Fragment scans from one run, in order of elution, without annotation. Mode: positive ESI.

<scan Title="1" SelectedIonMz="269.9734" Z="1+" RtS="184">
<mz>154.0409 190.0134 210.0430 56.9642 180.0550 206.0925 269.9725 226.0601 152.0263 86.0046 120.0770 153.0341 72.9350 180.9811 127.0264 171.0452 209.0543 130.0634 110.9990 67.9329 252.0071 148.9893</mz>
<intensity>100 75 44 43 43 41 38 29 26 24 20 19 18 17 17 16 15 15 14 13 10 4</intensity>
</scan>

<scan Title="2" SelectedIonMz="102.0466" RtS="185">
<mz>102.0447 76.0298 77.0375 50.0145 74.0138 63.0221 51.0219 52.0302 60.9852 87.0214 72.9353 58.0658</mz>
<intensity>100 55 24 10 9 7 6 5 3 2 2 2</intensity>
</scan>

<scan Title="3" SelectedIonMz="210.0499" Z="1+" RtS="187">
<mz>111.0744 97.9881 191.9487 56.9649 64.0135 192.0413 163.9316 192.9767 79.0532 117.9126 82.9395 52.0660</mz>
<intensity>100 86 80 75 72 58 43 16 12 8 5 5</intensity>
</scan>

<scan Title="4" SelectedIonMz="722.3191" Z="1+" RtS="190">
<mz>662.3384 722.3171 716.6493 511.0283 571.9085 550.2128 195.0808 663.2797 648.8003 571.5898 640.7948 662.4289 654.0852</mz>
<intensity>100 99 94 73 61 58 51 22 12 11 11 4 4</intensity>
</scan>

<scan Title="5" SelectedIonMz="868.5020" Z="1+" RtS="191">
<mz>868.4927 776.3580 822.9568 823.8076 741.4288 644.9755 823.8727</mz>
<intensity>100 55 53 45 35 25 5</intensity>
</scan>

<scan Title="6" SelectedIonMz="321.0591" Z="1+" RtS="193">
<mz>159.0921 196.9819 256.8945 278.0894 231.0185 161.0771 86.0954 132.0106 96.9729 60.0545 183.0474 166.0493 231.0983 302.8885 265.9054 220.1364 278.8260 122.0527 278.8480 218.9944 128.0461 167.1167</mz>
<intensity>100 69 59 42 38 30 29 27 25 25 24 23 23 20 17 16 14 10 7 7 6 4</intensity>
</scan>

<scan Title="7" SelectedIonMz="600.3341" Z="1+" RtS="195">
<mz>600.3356 577.5181 227.1008 298.1666 506.8790 554.9273 314.1093 454.2277 426.7984 277.8493 275.1689 258.1463 326.1729 292.1588 532.1781 398.1955 509.7757 424.1993 454.3699 455.2079 582.0756 252.1082</mz>
<intensity>100 16 14 10 9 8 7 6 5 5 4 4 4 3 2 2 2 2 2 2 1 1</intensity>
</scan>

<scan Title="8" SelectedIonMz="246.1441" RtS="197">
<mz>128.8690 227.9894 190.1215 131.0467 87.0536 202.1177 115.0496 166.0042 166.0814 92.0479 172.8588 156.8602 127.8724 167.8783 101.0211 95.0098 180.1012 228.0463</mz>
<intensity>100 56 52 49 38 37 37 35 35 33 31 31 23 21 21 13 6 2</intensity>
</scan>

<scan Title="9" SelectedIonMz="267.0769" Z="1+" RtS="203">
<mz>134.0943 182.9281 98.9737 86.0982 222.8716 250.9656 204.8774 220.8778 83.0582 186.9355 203.0742 219.1031 182.9618 51.9379 176.0043 221.2336 238.8800</mz>
<intensity>100 96 79 48 48 45 40 37 37 35 22 21 13 12 10 8 7</intensity>
</scan>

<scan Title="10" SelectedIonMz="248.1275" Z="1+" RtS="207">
<mz>158.8665 121.0266 91.0525 116.0477 69.0696 130.9768 175.0612 156.0770 159.0634 130.8673 203.0011 205.0524 200.9821 127.0080 176.0350 71.0465 190.8818 145.0134 160.0545 230.9117 72.9364 198.9286</mz>
<intensity>100 77 76 49 49 47 47 45 43 41 39 38 37 29 29 25 25 24 23 20 19 18</intensity>
</scan>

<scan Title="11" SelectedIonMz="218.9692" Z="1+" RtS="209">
<mz>55.0546 116.0528 99.0012 139.0104 51.9404 174.9544 118.9239 162.8273 58.9940 99.0224 78.0168 174.9881 86.0315 84.9950 129.0228 126.9841 120.9709 57.0684 160.0767 149.0745 86.9517 148.9639</mz>
<intensity>100 79 60 55 55 47 46 44 39 35 33 33 31 31 24 20 17 17 16 16 11 10</intensity>
</scan>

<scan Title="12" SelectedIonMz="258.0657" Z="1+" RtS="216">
<mz>128.0010 200.0586 168.1372 124.9984 258.0693 196.0957 183.8563 181.8918 96.9399 58.9600 240.1547 159.0253 187.9547 166.0224 162.9969 239.9503 228.9781 84.9362 113.0065 140.0413 211.9760 159.0390</mz>
<intensity>100 41 30 29 26 23 22 19 18 13 11 11 9 8 8 8 7 7 6 6 6 5</intensity>
</scan>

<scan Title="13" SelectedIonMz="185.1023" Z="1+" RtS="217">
<mz>170.0791 84.0572 104.9578 122.9504 185.1022 97.0315 85.0612 94.9405 127.0482 112.9209 111.9819 60.0435 72.9383 97.9889 136.9786 137.9660</mz>
<intensity>100 17 13 12 11 10 9 9 8 8 7 5 4 3 3 3</intensity>
</scan>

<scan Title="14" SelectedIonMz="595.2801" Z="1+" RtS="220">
<mz>595.2773 549.8133 519.1225 383.0248 357.0663 221.0845 355.0689 123.0742 507.0026 243.8596 553.9363 383.2892 447.9298 467.2166 496.9477 420.1125 425.0833</mz>
<intensity>100 28 25 21 20 16 13 11 8 8 6 5 4 4 3 3 2</intensity>
</scan>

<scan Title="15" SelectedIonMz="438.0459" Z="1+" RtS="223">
<mz>257.9808 194.0176 62.9820 126.9422 243.0460 110.0702 125.9347 258.9805 155.0289 355.9719 244.0341 94.0477 416.7263 74.0605 394.6790 257.1683 288.1981 167.0252 438.0432 371.1984 203.0732</mz>
<intensity>100 62 13 8 6 6 6 5 5 4 4 3 3 3 3 3 3 3 3 3 3</intensity>
</scan>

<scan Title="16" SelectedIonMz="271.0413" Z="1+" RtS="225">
<mz>142.9950 65.9417 55.0404 131.9309 226.9746 154.0725 224.9113 225.0327 156.1145 135.0636 185.9547 206.8933 136.1093 172.0722 118.8854 209.9966 239.0840 169.0537 243.0419 199.8310 135.8660 161.1032</mz>
<intensity>100 90 73 69 68 66 62 62 53 52 47 45 39 38 37 37 34 33 30 29 26 19</intensity>
</scan>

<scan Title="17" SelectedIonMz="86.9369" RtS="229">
<mz>69.9329 55.0411 70.9419 55.9355 44.0498</mz>
<intensity>100 90 63 29 15</intensity>
</scan>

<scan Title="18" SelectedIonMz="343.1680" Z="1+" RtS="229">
<mz>130.0658 193.9583 169.0738 269.0989 212.1489 106.0371 254.0119 290.0241 297.0531 193.0978 184.9921 51.9404 313.1486 259.1253 257.7793 281.1070 197.0215 315.1078 255.9914 211.1475 325.0426 154.9872</mz>
<intensity>100 93 86 67 67 62 60 58 52 41 32 30 30 29 28 27 25 25 24 22 22 18</intensity>
</scan>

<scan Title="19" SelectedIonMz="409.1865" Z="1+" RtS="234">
<mz>205.0989 144.0784 345.1238 293.0062 234.0085 295.1215 308.0179 338.0786 236.0645 380.0480 343.1837 363.0029 320.7516 188.0704 218.0374 317.9089 146.0543 364.0925 101.0698 319.7233 338.1132 144.1273</mz>
<intensity>100 99 79 78 72 70 68 60 53 41 31 29 28 27 26 20 20 20 20 12 10 5</intensity>
</scan>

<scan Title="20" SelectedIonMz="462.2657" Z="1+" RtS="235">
<mz>462.2643 86.0961 175.0024 288.2051 187.9787 402.9849 384.2348 249.9751 299.9889 60.0421 429.1008 197.1227 370.3071 175.1181 101.0569 332.9569 430.0741 147.0633 322.9222 259.0166 128.1006 157.0945</mz>
<intensity>100 60 51 36 30 30 26 23 21 21 21 18 17 16 16 16 15 15 14 14 14 13</intensity>
</scan>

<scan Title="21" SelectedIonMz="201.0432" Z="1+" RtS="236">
<mz>84.9601 96.9951 168.8687 67.9348 40.9702 59.0504 144.9966 84.9939 139.9758 143.0010 55.9358 99.9481 173.1024 151.8651</mz>
<intensity>100 15 12 11 5 4 4 4 4 3 3 2 2 2</intensity>
</scan>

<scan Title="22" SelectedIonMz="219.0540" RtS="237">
<mz>84.9957 56.9651 112.9911 171.0320 115.0060 161.9749 148.9680 129.0235 120.0817 173.0469 96.9948 160.0742 110.9730 172.8610 131.0641 200.9199 163.9557 156.9668 141.0504 115.0385 70.0635 155.1909</mz>
<intensity>100 94 73 59 54 42 37 37 33 30 25 22 14 13 13 12 11 7 4 3 3 3</intensity>
</scan>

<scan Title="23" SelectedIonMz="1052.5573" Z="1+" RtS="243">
<mz>1052.5668 930.6998 225.0953 936.7293 227.0840 1006.9156 983.7772 946.8486 930.8231 225.1408</mz>
<intensity>100 31 25 19 18 8 5 4 2 1</intensity>
</scan>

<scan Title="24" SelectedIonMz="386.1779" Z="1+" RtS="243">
<mz>140.0678 269.1246 210.0515 196.0633 183.0603 339.9591 281.9431 254.9480 352.1190 158.0897 348.8994 180.8663 74.0981 284.9356 193.0651 342.9581 297.1305 112.0841 350.9259 182.0563 335.8370 226.9090</mz>
<intensity>100 96 59 19 19 18 16 16 16 14 14 13 10 10 9 9 9 8 7 7 6 6</intensity>
</scan>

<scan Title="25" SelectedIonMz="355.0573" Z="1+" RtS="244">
<mz>223.0100 266.9895 319.7910 255.0990 267.1821 108.0533 308.9543 73.0488 110.0692 95.0873 179.0262 253.2501 318.8482 337.8414 96.9381 280.7921 195.0874 108.0776 264.7975</mz>
<intensity>100 88 87 76 73 68 50 39 36 31 30 28 24 24 24 24 8 7 7</intensity>
</scan>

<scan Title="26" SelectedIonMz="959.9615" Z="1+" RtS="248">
<mz>911.8369 896.0795 814.8018 747.8402 933.3397 911.9256 860.1912 860.2258</mz>
<intensity>100 90 65 42 25 11 7 6</intensity>
</scan>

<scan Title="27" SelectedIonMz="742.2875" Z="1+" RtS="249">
<mz>637.2446 742.2891 601.2148 143.0789 474.1671 480.2144 602.2205 409.1279 724.2699 449.1708 393.1813 609.2418 325.1050 508.1992 283.0465 465.1842 666.7044 356.8926 382.1499 472.1827 680.4310 361.1549</mz>
<intensity>100 77 71 56 55 42 39 39 35 34 33 31 30 29 28 24 23 22 22 22 21 20</intensity>
</scan>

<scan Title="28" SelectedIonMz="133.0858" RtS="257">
<mz>71.9291 78.0458 75.9346 68.9427 88.9307 105.0704 74.9253 44.9919 72.9846 86.9921 76.9337 106.0668 78.9981 88.9778 80.0513 55.9343 60.9849 92.9004 88.9117 46.9892 91.9008 118.0582</mz>
<intensity>100 72 65 50 49 45 42 39 35 32 29 22 19 12 11 9 9 6 6 6 6 6</intensity>
</scan>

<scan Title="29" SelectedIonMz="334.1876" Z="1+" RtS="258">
<mz>166.1238 97.0286 316.1754 209.0643 173.1226 334.1843 236.8435 100.9923 125.9833 175.0272 288.0859 245.9673 129.9733 279.0091 99.9820 228.8566 165.0248 166.1803 262.1392</mz>
<intensity>100 93 40 37 31 30 27 27 24 19 17 17 16 15 13 13 11 7 5</intensity>
</scan>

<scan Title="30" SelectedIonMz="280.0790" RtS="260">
<mz>60.0822 192.9767 151.1101 248.9830 184.0247 194.9900 201.8648 262.0135 97.0813 147.0896 261.8497 167.0354 151.1478</mz>
<intensity>100 68 66 61 52 46 46 46 37 14 11 5 5</intensity>
</scan>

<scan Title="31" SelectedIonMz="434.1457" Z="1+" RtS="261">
<mz>321.0615 258.0112 233.0811 277.0718 259.0112 136.0731 322.0622 224.0998 234.0792 214.0366 221.0805 305.0929 199.8274 259.0637 162.0894 381.1137 251.0886 190.9997 102.0515 257.8223 425.2022 360.1503</mz>
<intensity>100 86 82 12 9 9 9 7 5 5 5 4 4 4 4 3 3 3 3 3 2 2</intensity>
</scan>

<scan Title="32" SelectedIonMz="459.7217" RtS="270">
<mz>377.2183 385.6770 285.0225 111.0407 218.0502 70.0640 366.1551 352.0973 129.0991 236.1613 215.1308 397.1925 456.1465 291.1366 413.9176 348.1621 270.1840 243.0364 317.9987 416.2585 400.7100 288.2016</mz>
<intensity>100 98 90 65 62 57 51 50 42 41 41 40 39 36 34 25 25 24 23 23 21 20</intensity>
</scan>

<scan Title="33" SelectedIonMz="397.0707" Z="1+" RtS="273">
<mz>388.6573 218.0106 292.0861 115.0831 351.0453 389.1658 166.0579 223.0269 157.0973 337.0234 369.2441 136.0747 274.9135 335.8672 335.0457 223.9957 309.1516 337.8055 309.0900 175.0222 296.1835 261.1768</mz>
<intensity>100 90 84 71 69 60 59 58 55 52 51 51 49 49 46 45 38 36 33 29 28 28</intensity>
</scan>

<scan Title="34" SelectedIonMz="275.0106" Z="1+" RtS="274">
<mz>189.9960 229.9144 58.9603 162.0006 239.0678 183.9808 123.0632 216.9522 226.9393 182.8649 154.0303 145.0016 94.0636 156.0411 147.9267 204.8340 257.0943 157.0025</mz>
<intensity>100 25 23 20 16 15 13 13 12 12 9 8 8 8 4 4 2 2</intensity>
</scan>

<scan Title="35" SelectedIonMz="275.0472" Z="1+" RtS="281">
<mz>120.0579 214.9088 258.0965 144.0795 110.0726 67.9341 146.9248 214.0321 168.9584 159.0965 84.0453 189.9909 96.9657 236.0819 172.8855 244.9343 156.8823 120.0892 229.0992 188.1354 137.8888 85.0257</mz>
<intensity>100 70 69 45 32 32 30 26 26 23 23 19 17 15 14 13 12 11 10 10 10 10</intensity>
</scan>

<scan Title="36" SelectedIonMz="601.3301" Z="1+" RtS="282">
<mz>562.7251 360.1898 582.9166 521.7661 601.3362 468.7439 498.2202 419.9411 216.1278 341.7609 442.2365 242.1427 317.9165 536.8277 487.2848 562.8242 268.1586 442.2719 360.2608 469.2855</mz>
<intensity>100 69 55 46 36 34 34 26 25 20 20 17 15 14 9 7 5 4 4 2</intensity>
</scan>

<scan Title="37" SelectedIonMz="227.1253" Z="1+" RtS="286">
<mz>163.0058 147.9828 147.0114 56.9649 104.0195 146.8454 137.9731 148.9866 164.0076 72.0808 86.0575 119.9204 107.0469 153.9669 43.0540 211.9640 86.0949</mz>
<intensity>100 80 65 8 6 5 4 4 3 3 3 3 3 2 2 2 2</intensity>
</scan>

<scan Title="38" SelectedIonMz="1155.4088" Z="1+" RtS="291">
<mz>967.3865 55.0029 968.5530 780.3764 1092.1493 855.2806 613.0735 1111.8549 968.3889 855.3452 222.2529 968.3030</mz>
<intensity>100 49 38 30 16 13 9 8 6 5 4 3</intensity>
</scan>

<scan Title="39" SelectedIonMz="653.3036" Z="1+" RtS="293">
<mz>177.0489 521.5477 635.2983 186.1208 232.9862 442.9750 467.2099 386.1310 465.2002 223.1610 470.2077 593.1925 435.1784 427.9778 443.8662 386.1492 540.2153 653.3000 465.9771 488.6925 308.9002 296.1429</mz>
<intensity>100 72 66 56 54 53 50 45 45 43 40 40 38 34 29 28 28 20 19 19 16 16</intensity>
</scan>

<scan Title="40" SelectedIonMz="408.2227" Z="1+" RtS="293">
<mz>296.1355 162.0892 232.1280 110.0708 233.0790 300.2027 214.9083 251.0959 56.0491 140.0773 278.1248 234.1327 305.1277 164.0788 163.1208 169.1035 184.0680 233.1308 260.1115 321.2430 125.0722 230.9612</mz>
<intensity>100 66 66 58 49 41 40 38 35 34 34 33 32 31 30 29 28 27 26 26 25 25</intensity>
</scan>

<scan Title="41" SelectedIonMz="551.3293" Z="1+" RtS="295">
<mz>466.2400 419.1823 533.3156 197.1246 477.9648 533.9370 423.0332 359.0452 481.8766 429.7396 405.1826 353.1600 141.0131 213.1167 471.9034 454.8736 251.1469 199.1831 533.0205 473.0491 451.2670 533.3948</mz>
<intensity>100 75 54 54 51 47 37 33 32 31 30 27 25 19 16 14 13 11 10 9 8 4</intensity>
</scan>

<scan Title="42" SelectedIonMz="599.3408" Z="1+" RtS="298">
<mz>599.3370 433.9748 389.9616 146.0636 495.2924 569.3118 322.1782 558.1893 590.2556 494.2946 411.2104 382.0880 483.9608 377.9932 353.8177 465.1812 382.9278 480.7556 334.0512 464.2514 552.9672 590.6260</mz>
<intensity>100 9 8 7 6 6 5 5 5 4 3 3 3 3 3 3 3 3 2 2 1 1</intensity>
</scan>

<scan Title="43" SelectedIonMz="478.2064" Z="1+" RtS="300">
<mz>213.0901 463.2342 72.0816 190.1226 265.1348 478.2027 90.9745 426.1485 372.7882 380.0133 120.0825 263.0977 471.8825 424.7310 345.1897 351.8125</mz>
<intensity>100 12 10 10 9 9 8 6 6 5 5 4 4 2 2 2</intensity>
</scan>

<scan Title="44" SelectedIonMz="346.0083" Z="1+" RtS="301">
<mz>112.1000 258.0303 120.0791 186.0422 259.0321 187.1044 140.0026 143.0009 302.0139 86.0950 186.0051 218.1210 168.0325 243.0048 199.0153 231.0533 147.0770 212.0230 308.7782 119.0570 112.9912 327.8539</mz>
<intensity>100 40 35 27 23 20 20 18 18 17 17 16 15 13 13 12 12 12 11 11 11 9</intensity>
</scan>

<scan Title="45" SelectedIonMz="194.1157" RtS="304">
<mz>135.0442 58.0645 138.0639 122.9677 107.0479 119.0505 148.9048 96.9934 194.1142 126.0782 94.9566 55.9348 152.9000 150.0566 135.0887 152.0659 79.0520 148.1080 176.1459</mz>
<intensity>100 40 19 19 18 18 15 14 13 13 12 11 9 8 7 5 4 3 2</intensity>
</scan>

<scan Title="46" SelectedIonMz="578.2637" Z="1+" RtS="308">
<mz>385.2013 332.1805 260.1167 451.7492 496.2083 574.2679 133.0852 70.0671 221.1370 561.2615 410.0983 145.0611 301.0824 568.7606 514.2827 497.1793 367.1799 292.1365 476.2229 484.7468 295.1436 171.0736</mz>
<intensity>100 75 71 66 59 58 50 48 46 41 39 39 39 29 24 24 23 22 22 21 17 15</intensity>
</scan>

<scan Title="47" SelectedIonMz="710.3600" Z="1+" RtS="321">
<mz>710.3629 693.8518 645.8159 367.9897 328.6555 640.0837 658.6590 380.2114 516.2877 565.2277 689.5444 500.2359 392.7223 704.6999</mz>
<intensity>100 13 9 6 6 6 5 4 3 3 3 1 1 1</intensity>
</scan>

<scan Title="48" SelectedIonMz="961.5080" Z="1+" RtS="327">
<mz>961.5052 956.9645 940.1137 952.4437 247.0589 807.5824 910.9047 915.6912 885.5211 957.0894</mz>
<intensity>100 27 22 15 7 6 3 3 2 2</intensity>
</scan>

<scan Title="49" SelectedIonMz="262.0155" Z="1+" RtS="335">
<mz>53.9374 220.9829 176.9833 97.0989 202.9806 233.8326 226.9566 173.8691 212.0164 243.8722 103.0510 198.8377 138.0657 188.8790 186.8689 244.8283 170.8601 171.8711 189.0288</mz>
<intensity>100 98 67 62 56 47 39 36 33 28 21 18 15 13 13 11 9 9 5</intensity>
</scan>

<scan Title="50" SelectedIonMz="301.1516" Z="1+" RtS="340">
<mz>213.9936 232.0029 216.0068 130.0639 233.0058 131.0669 188.0652 129.1075 301.1508 193.1289 255.1124 141.0188 180.9072 164.8753 238.1035 112.0970 212.0233 58.9615 84.0801 144.9939 226.9030 166.0354</mz>
<intensity>100 62 21 19 13 10 9 9 8 7 7 7 7 6 6 6 5 5 5 5 5 4</intensity>
</scan>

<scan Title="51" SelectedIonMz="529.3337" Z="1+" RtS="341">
<mz>130.0487 147.0732 159.0898 438.7554 501.3263 529.3265 284.1952 88.9775 351.0169 302.1368 383.2590 441.9416 396.0875 336.1140 495.7052 225.1194 514.7241 185.1586 460.7293 384.2718 281.2192 447.2000</mz>
<intensity>100 85 83 77 77 77 70 61 55 54 53 46 43 43 38 36 34 28 27 25 24 21</intensity>
</scan>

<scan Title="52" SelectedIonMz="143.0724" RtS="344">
<mz>57.9426 56.9415 55.9347 83.9293 58.9429 72.9362 100.9568 128.0651 114.9336 69.9335 79.9468 71.9279 70.9554 84.9594 127.0518 87.9243 82.9617 43.0318 96.9457 97.9654 59.9303 55.0536</mz>
<intensity>100 71 59 59 38 31 24 18 16 13 12 12 12 11 10 9 8 8 6 6 5 5</intensity>
</scan>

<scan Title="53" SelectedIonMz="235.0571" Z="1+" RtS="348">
<mz>144.9937 147.0778 145.9726 170.9321 116.8894 129.8590 144.9338 133.0603 176.1451 175.1113 189.1270 60.0413 177.9596 202.8563 188.9647 127.8846 151.1878 127.0600 170.9829</mz>
<intensity>100 58 56 56 39 29 22 21 19 18 16 15 15 15 13 11 10 8 3</intensity>
</scan>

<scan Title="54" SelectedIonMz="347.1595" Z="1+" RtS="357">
<mz>315.1336 273.1214 251.0605 96.9394 186.1159 112.1005 274.1284 314.1370 211.0865 252.0596 141.0098 347.1577 244.0041 284.0789 239.1258 200.0194 215.0479 255.1086 200.9305 146.0511 285.0049 126.1096</mz>
<intensity>100 26 19 16 13 13 12 12 11 10 10 10 9 9 9 8 8 8 7 7 7 6</intensity>
</scan>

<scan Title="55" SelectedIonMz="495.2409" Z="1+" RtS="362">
<mz>495.2387 319.0668 372.7292 437.2308 376.1459 464.7357 472.1742 368.1283 422.5190 101.0715 352.8671 365.0603 445.8372 361.0707 356.1756 84.0775 376.0221 416.9158 377.0471 403.2757 350.7749 480.2195</mz>
<intensity>100 27 17 11 10 9 8 7 7 6 6 6 5 5 4 4 4 2 2 2 2 2</intensity>
</scan>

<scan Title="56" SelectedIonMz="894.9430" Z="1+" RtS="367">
<mz>894.9393 187.1433 806.8330 147.0746 752.4181 440.1715 828.6113 860.8689 801.5847 46.0406 187.1786 289.1696 854.7586 749.3655 479.7542 680.3582</mz>
<intensity>100 93 53 43 42 41 32 23 23 10 9 9 8 7 7 3</intensity>
</scan>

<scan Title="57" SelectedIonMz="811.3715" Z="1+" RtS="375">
<mz>811.3741 793.3584 110.0707 783.3702 612.2554 794.3613 324.1402 320.1664 698.2783 629.2939 584.2645 737.5541 372.1969 566.2490 779.4958 784.3734 746.0513 583.2554 766.3608 598.1984 130.0608 765.3785</mz>
<intensity>100 53 13 12 9 9 9 8 8 7 7 7 7 6 6 5 4 4 3 3 3 3</intensity>
</scan>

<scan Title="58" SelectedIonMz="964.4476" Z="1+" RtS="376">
<mz>964.4499 919.6907 901.1646 918.5335 936.6262 924.3627 891.6384 907.4817 475.1650 693.9695 957.3006 919.8008</mz>
<intensity>100 15 11 11 8 8 7 5 5 3 3 1</intensity>
</scan>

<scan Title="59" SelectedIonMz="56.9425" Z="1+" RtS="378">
<mz>56.9422 42.0339 40.0185 41.0381</mz>
<intensity>100 12 4 3</intensity>
</scan>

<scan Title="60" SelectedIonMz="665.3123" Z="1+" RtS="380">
<mz>408.2207 654.7265 648.2604 407.2222 619.3350 654.2278 594.8512 592.6718 482.2189 86.0957 544.1713 221.0750 577.7335 573.3672 129.1015 603.3555 496.1736 549.9000 651.2886 195.0722 585.4520 619.8149</mz>
<intensity>100 93 76 71 69 68 67 53 50 46 43 39 33 32 31 30 27 27 27 25 25 25</intensity>
</scan>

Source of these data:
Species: Homo sapiens
Mass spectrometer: 6545 Q-TOF LC/MS
Sample: method: reversed-phase LC; dose: 5 uL injection
Data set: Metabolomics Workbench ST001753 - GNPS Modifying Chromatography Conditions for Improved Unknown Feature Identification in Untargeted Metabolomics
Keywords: GNPS
